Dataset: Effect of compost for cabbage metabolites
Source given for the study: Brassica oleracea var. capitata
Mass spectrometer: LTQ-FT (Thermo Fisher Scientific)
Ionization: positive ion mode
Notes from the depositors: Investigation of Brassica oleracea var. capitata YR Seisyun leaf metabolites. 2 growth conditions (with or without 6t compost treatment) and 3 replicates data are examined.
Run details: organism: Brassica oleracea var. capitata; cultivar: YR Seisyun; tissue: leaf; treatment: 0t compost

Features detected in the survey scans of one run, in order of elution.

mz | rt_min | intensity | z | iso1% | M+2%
490.170 | 6.49 | 6.3e4 | - | - | -
702.266 | 6.51 | 2.8e5 | 1 | 22 | -
264.066 | 6.51 | 5.7e4 | - | - | -
504.192 | 6.53 | 5.1e5 | 1 | 20 | -
360.150 | 6.53 | 4.9e5 | 1 | 16 | -
381.079 | 6.53 | 4.0e5 | 1 | 13 | -
264.071 | 6.53 | 3.3e5 | 1 | 13 | -
489.192 | 6.53 | 9.3e4 | - | - | -
360.146 | 6.53 | 7.5e4 | - | - | -
606.187 | 6.53 | 6.7e4 | - | - | -
264.069 | 6.53 | 6.3e4 | - | - | -
846.308 | 6.53 | 5.8e4 | 1 | 50 | -
1188.423 | 6.53 | 5.0e4 | - | - | -
677.179 | 6.56 | 7.9e4 | - | - | -
381.070 | 6.56 | 5.3e4 | - | - | -
380.032 | 6.59 | 8.1e4 | 1 | 22 | -
623.214 | 6.59 | 6.6e4 | - | - | -
644.143 | 6.59 | 5.5e4 | - | - | -
522.202 | 6.66 | 1.0e5 | - | - | -
543.132 | 6.66 | 7.7e4 | - | - | -
263.016 | 6.74 | 1.5e5 | - | - | -
610.283 | 6.74 | 1.2e5 | 1 | 19 | -
242.087 | 6.76 | 1.4e5 | - | - | -
810.917 | 6.76 | 8.2e4 | - | - | -
424.040 | 6.84 | 8.8e5 | - | - | -
441.066 | 6.84 | 7.4e5 | - | - | -
344.083 | 6.84 | 5.6e5 | - | - | -
461.996 | 6.84 | 2.2e5 | - | - | -
424.036 | 6.84 | 1.2e5 | - | - | -
344.075 | 6.84 | 7.4e4 | - | - | -
541.118 | 6.89 | 1.2e6 | - | - | -
308.091 | 6.92 | 7.7e5 | 1 | 12 | -
249.127 | 6.92 | 6.0e5 | - | - | -
159.113 | 6.92 | 3.6e5 | - | - | -
308.088 | 6.92 | 1.9e5 | - | - | -
249.125 | 6.92 | 1.3e5 | - | - | -
159.111 | 6.92 | 1.1e5 | - | - | -
159.112 | 6.92 | 9.1e4 | - | - | -
249.122 | 6.92 | 7.8e4 | - | - | -
267.137 | 6.92 | 7.7e4 | - | - | -
1495.768 | 6.92 | 6.1e4 | - | - | -
263.142 | 6.95 | 7.5e4 | - | - | -
460.202 | 6.98 | 5.4e4 | - | - | -
376.029 | 7.16 | 5.4e4 | 1 | 20 | -
235.180 | 7.38 | 1.6e5 | 1 | 20 | -
380.032 | 7.38 | 8.8e4 | - | - | -
360.150 | 7.50 | 6.9e4 | - | - | -
377.041 | 7.70 | 5.5e4 | - | - | -
210.061 | 8.06 | 1.1e5 | - | - | -
308.091 | 8.95 | 6.4e4 | - | - | -
308.091 | 10.03 | 2.0e6 | 1 | 15 | -
308.088 | 10.03 | 4.5e5 | - | - | -
308.085 | 10.03 | 3.5e5 | - | - | -
210.061 | 10.24 | 2.2e5 | - | - | -
438.980 | 10.24 | 5.8e4 | - | - | -
402.087 | 10.27 | 1.1e5 | 1 | 15 | -
437.972 | 10.27 | 9.5e4 | - | - | -
332.134 | 10.76 | 5.3e4 | - | - | -
307.083 | 11.23 | 1.4e5 | - | - | -
613.158 | 11.23 | 8.1e4 | 1 | 13 | -
173.128 | 12.07 | 5.2e5 | 1 | 10 | -
173.126 | 12.07 | 1.1e5 | - | - | -
173.127 | 12.11 | 9.6e4 | - | - | -
132.102 | 12.11 | 7.5e4 | - | - | -
609.270 | 12.11 | 5.6e4 | - | - | -
173.128 | 12.14 | 4.8e5 | 1 | 11 | -
173.129 | 12.14 | 6.1e4 | - | - | -
263.142 | 12.16 | 2.6e5 | - | - | -
263.140 | 12.16 | 6.2e4 | - | - | -
263.138 | 12.16 | 5.3e4 | - | - | -
377.041 | 12.16 | 5.2e4 | - | - | -
182.081 | 12.19 | 6.2e4 | - | - | -
182.081 | 12.22 | 6.0e4 | - | - | -
235.180 | 12.30 | 1.5e5 | - | - | -
268.104 | 12.30 | 9.1e4 | - | - | -
173.128 | 12.53 | 2.7e5 | 1 | 11 | -
235.180 | 12.76 | 1.6e5 | - | - | -
235.180 | 13.56 | 1.7e5 | 1 | 18 | -
469.353 | 13.56 | 5.4e4 | 1 | 48 | -
325.139 | 13.73 | 2.2e5 | 1 | 12 | -
328.087 | 14.15 | 6.7e4 | - | - | -
328.088 | 14.21 | 9.3e4 | - | - | -
310.077 | 14.21 | 5.9e4 | - | - | -
442.098 | 14.21 | 5.4e4 | - | - | -
235.180 | 14.31 | 1.9e5 | - | - | -
235.180 | 14.46 | 2.0e5 | - | - | -
506.186 | 14.49 | 1.3e5 | 1 | 22 | -
385.106 | 14.58 | 5.1e4 | - | - | -
207.113 | 14.66 | 5.0e5 | 1 | 3 | -
166.086 | 14.66 | 3.4e5 | 1 | 8 | -
630.141 | 14.66 | 1.1e5 | 1 | 24 | -
166.087 | 14.66 | 8.8e4 | - | - | -
207.110 | 14.66 | 8.3e4 | 1 | 18 | -
311.142 | 14.66 | 7.0e4 | - | - | -
166.084 | 14.66 | 6.7e4 | - | - | -
166.085 | 14.66 | 5.8e4 | - | - | -
207.112 | 14.69 | 5.4e5 | 1 | 3 | -
207.109 | 14.69 | 8.3e4 | 1 | 18 | -
471.103 | 14.81 | 2.5e5 | 1 | 20 | 14
385.106 | 14.84 | 1.5e5 | 1 | 22 | -
